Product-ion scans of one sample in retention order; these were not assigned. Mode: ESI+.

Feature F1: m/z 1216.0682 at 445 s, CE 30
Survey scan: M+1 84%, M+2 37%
strong (>30%): 619.5266

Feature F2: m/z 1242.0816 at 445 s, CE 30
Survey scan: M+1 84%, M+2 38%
strong (>30%): 619.5273 645.5430
weak (<5%): 304.2231

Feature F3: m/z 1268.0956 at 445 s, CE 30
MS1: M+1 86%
strong (>30%): 304.2190 645.5446
medium (5-30%): 90.0961 124.8748 145.0276 182.0803 204.9572 506.5319 670.6166 671.5552 711.0242

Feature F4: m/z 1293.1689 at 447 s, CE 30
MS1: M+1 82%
strong (>30%): 670.6108
medium (5-30%): 304.2163

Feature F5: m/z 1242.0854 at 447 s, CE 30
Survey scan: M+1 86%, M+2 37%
strong (>30%): 304.2039 619.5244 645.5399
medium (5-30%): 275.3251

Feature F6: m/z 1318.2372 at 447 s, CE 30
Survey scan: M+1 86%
strong (>30%): 670.6107
weak (<5%): 304.2128

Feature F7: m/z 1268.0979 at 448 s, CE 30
strong (>30%): 645.5345 670.6079 671.6182
medium (5-30%): 304.2017 347.2321 370.0669 644.5911 751.5880

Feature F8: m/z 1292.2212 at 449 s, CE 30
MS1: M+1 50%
strong (>30%): 644.5958 670.6103
weak (<5%): 304.1998

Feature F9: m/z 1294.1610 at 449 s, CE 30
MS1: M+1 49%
strong (>30%): 670.6110 671.6137
medium (5-30%): 304.2094 644.5978 645.6003 646.5994 672.6192

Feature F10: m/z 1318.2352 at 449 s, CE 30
strong (>30%): 670.6108

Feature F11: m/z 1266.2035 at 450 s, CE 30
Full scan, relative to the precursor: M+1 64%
strong (>30%): 644.5959
weak (<5%): 304.1918

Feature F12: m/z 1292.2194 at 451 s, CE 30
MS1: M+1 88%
strong (>30%): 644.5950 670.6109

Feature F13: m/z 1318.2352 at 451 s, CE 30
strong (>30%): 670.6110

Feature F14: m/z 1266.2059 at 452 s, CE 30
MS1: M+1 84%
strong (>30%): 644.5948
medium (5-30%): 304.1948

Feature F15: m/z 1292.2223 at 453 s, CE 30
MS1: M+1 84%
strong (>30%): 644.5942 670.6117
medium (5-30%): 304.1876 304.2278 711.0599
weak (<5%): 113.1069 167.1391 228.2126 272.0421 481.1474 681.0064

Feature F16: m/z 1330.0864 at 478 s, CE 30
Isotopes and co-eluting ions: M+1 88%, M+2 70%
strong (>30%): 80.9479
medium (5-30%): 304.2213 647.5604 711.1636
weak (<5%): 77.8904 304.1859

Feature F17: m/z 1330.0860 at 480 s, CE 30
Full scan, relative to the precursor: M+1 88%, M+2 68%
strong (>30%): 80.9479
medium (5-30%): 304.2005 647.5552
weak (<5%): 711.4680

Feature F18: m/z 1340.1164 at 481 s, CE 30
strong (>30%): 304.1926 304.2303 647.5540 648.5580
medium (5-30%): 331.9258 398.4192 433.2251 440.5298 711.1312 849.2328

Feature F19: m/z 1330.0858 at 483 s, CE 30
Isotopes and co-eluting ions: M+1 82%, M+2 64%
strong (>30%): 80.9479 647.5579
medium (5-30%): 304.1867 304.2266
weak (<5%): 670.6719

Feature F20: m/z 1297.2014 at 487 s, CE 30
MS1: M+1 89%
strong (>30%): 672.6263
medium (5-30%): 304.1948 647.5527

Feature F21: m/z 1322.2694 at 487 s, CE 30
strong (>30%): 672.6260
medium (5-30%): 304.1950

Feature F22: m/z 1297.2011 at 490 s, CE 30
strong (>30%): 672.6273
medium (5-30%): 304.2152
weak (<5%): 647.5587

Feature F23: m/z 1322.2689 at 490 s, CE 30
strong (>30%): 672.6270
weak (<5%): 304.2016

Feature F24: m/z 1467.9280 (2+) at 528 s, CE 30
strong (>30%): 278.9403 869.4289 895.4498 1467.9298
medium (5-30%): 81.0697 95.0855 109.1012 198.9744 296.9508 304.2164 435.1885 461.2017 573.4843 597.1955 599.5046 851.4169 877.4364
weak (<5%): 83.0854 92.7466 93.0697 100.1409 104.8334 123.1166 135.1165 244.8873 260.9279 366.9552 473.4175 618.6243 715.4249 741.4396 897.8632 2890.5247

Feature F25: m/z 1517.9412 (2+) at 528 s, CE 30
strong (>30%): 198.9747 278.9405 296.9508 599.5031 895.4387 919.4459 1517.9454
medium (5-30%): 78.9114 81.0702 91.8404 93.0701 93.3888 95.0857 109.1011 151.6432 174.5188 304.2168 337.2748 461.2028 703.5510 877.4305 901.4264

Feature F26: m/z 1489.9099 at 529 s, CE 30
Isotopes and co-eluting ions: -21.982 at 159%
strong (>30%): 461.2018 597.1967 873.4046 899.4185 1489.9141
medium (5-30%): 198.9741 260.9301 278.9410 300.9221 304.2133 340.9521 435.1883 571.1786 619.1773 1209.6482
weak (<5%): 162.1399 172.0825 289.3231 517.2277 593.1636 711.1239 797.4550 1062.0179 1381.1907

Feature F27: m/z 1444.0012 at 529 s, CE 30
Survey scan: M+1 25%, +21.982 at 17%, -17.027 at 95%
strong (>30%): 81.0698 304.1947 574.4874 601.5128 712.4158 975.5915
medium (5-30%): 73.9947 125.0157 137.0445 207.9918 271.0725 278.9408 283.7742 728.3502 1132.3247 1170.2859

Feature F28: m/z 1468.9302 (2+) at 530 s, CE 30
strong (>30%): 198.9742 278.9404 296.9508 1468.9286
medium (5-30%): 81.0699 93.0700 95.0858 109.1009 121.1008 124.9372 304.2270 435.1888 461.2052 573.4859 574.4878 599.5048 600.5051 851.4070 852.4232 869.4299 870.4314 877.4246 878.4363 895.4427 896.4417
weak (<5%): 79.0539 83.0856 123.1172 142.9479 260.9296 268.8720 274.9691 279.9409 462.2122 597.1970 716.4250

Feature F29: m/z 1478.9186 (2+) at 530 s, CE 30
strong (>30%): 198.9738 278.9415 304.2126 1489.8823
medium (5-30%): 81.0699 95.0862 218.1891 296.9497 362.1488 451.3704 461.2014 571.1776 597.1970 711.1289 869.4360 873.4005 895.4537 899.4124 1490.8646

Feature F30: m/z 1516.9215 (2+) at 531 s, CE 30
strong (>30%): 461.2056 597.1968 619.1780 899.4183 900.4224 1516.9276
medium (5-30%): 121.1016 260.9295 278.9405 300.9217 304.2269 462.2054 598.2034 620.1823 649.5199 1236.6797
weak (<5%): 98.2162 99.9313 100.0429 112.0727 133.6974 164.9307 599.4982 711.1681 728.1605 796.3771 877.4287 1214.7083 1518.9248 1894.1837 2135.9829

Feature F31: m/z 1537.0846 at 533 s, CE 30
strong (>30%): 88.1121 599.5032
medium (5-30%): 81.0700 304.1981
weak (<5%): 79.0543 95.0855 109.1012 121.1013 712.9409

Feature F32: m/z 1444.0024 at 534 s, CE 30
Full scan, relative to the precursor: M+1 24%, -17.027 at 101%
strong (>30%): 81.0697 304.1971 600.4999
medium (5-30%): 90.1137 93.9135 104.9765 209.7946 240.7333 574.4865 601.5165 622.6034 712.6013 779.8436

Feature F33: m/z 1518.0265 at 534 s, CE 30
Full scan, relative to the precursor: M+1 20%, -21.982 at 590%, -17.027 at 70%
strong (>30%): 304.2092 461.2075 597.1962 598.1989 899.4016 900.4203 901.4199
medium (5-30%): 95.7526 105.0633 125.8226 136.1147 189.3639 268.5270 278.9408 299.2908 329.7011 619.1719 1248.7356

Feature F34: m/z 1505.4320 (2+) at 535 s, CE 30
strong (>30%): 278.9409 304.2120 597.1955 895.4453 899.4078 1493.9318 1515.9072
medium (5-30%): 98.0254 118.9765 131.7674 198.9730 225.3579 230.1804 274.2836 296.9521 461.2057 599.5004 613.4824 619.1710 711.0498 872.9467 878.4504 1516.9259 2186.4409

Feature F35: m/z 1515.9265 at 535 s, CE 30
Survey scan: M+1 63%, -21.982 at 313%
strong (>30%): 461.2039 597.1963 619.1794 899.4189 1515.9248
medium (5-30%): 198.9746 260.9304 278.9424 300.9229 304.1918 304.2313 340.9561 797.4723 899.2302 1213.6914 1235.6777
weak (<5%): 124.9372 386.8904 467.3266 528.8846 711.0558 742.1187 851.4935

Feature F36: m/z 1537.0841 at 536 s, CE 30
strong (>30%): 88.1122 599.5024
medium (5-30%): 81.0700 95.0855 304.2122
weak (<5%): 77.2499 128.2895 223.8007 381.9897 438.0894 1102.4382 1182.2290 1403.3525

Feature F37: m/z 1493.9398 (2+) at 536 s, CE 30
strong (>30%): 198.9741 278.9406 296.9507 599.5029 877.4344 895.4489 1493.9451
medium (5-30%): 79.0542 81.0700 93.0702 95.0856 107.0856 109.1015 121.1013 123.1172 124.9377 142.9483 263.2379 304.1932 461.2037 597.1950 741.4437 797.4764
weak (<5%): 260.9311 278.9749

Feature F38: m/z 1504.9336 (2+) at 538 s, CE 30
strong (>30%): 198.9743 278.9406 296.9511 304.1973 461.2034 597.1953 599.5031 619.1761 895.4393 899.4117 1493.9329 1515.9510 1516.9155
medium (5-30%): 75.8405 81.0698 95.0855 111.5928 124.9380 190.3000 260.9306 383.1960 598.1987 600.5023 797.4623 877.4296 896.4540 900.4131 1494.9257

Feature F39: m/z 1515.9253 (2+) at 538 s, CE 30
strong (>30%): 597.1953 899.4173 1515.9313
medium (5-30%): 278.9398 304.2240 461.2051 619.1797 797.4644 1213.6951 1235.6696
weak (<5%): 198.9746 260.9310 300.9226 711.0226 877.4274

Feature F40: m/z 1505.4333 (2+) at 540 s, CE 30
strong (>30%): 198.9746 278.9386 304.2235 461.2033 597.1992 599.5003 895.4399 899.4238
medium (5-30%): 81.0700 86.2726 86.5331 164.8357 296.9512 344.7707 376.4945 386.3413 422.5288 536.4592 600.5150 619.1757 877.4383 900.4149 1059.8252 1177.0485 1493.9254 1494.9072 1515.8916 1516.9033

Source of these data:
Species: Homo sapiens
MS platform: Thermo Q Exactive HF hybrid Orbitrap
Time: 12 days
Material: iPSC-derived cardiomyocytes
Genotype: HADHA mutant
Mass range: highmz
Method: reversed phase C18, positive mode
Treatment: fatty acid supplementation
Project: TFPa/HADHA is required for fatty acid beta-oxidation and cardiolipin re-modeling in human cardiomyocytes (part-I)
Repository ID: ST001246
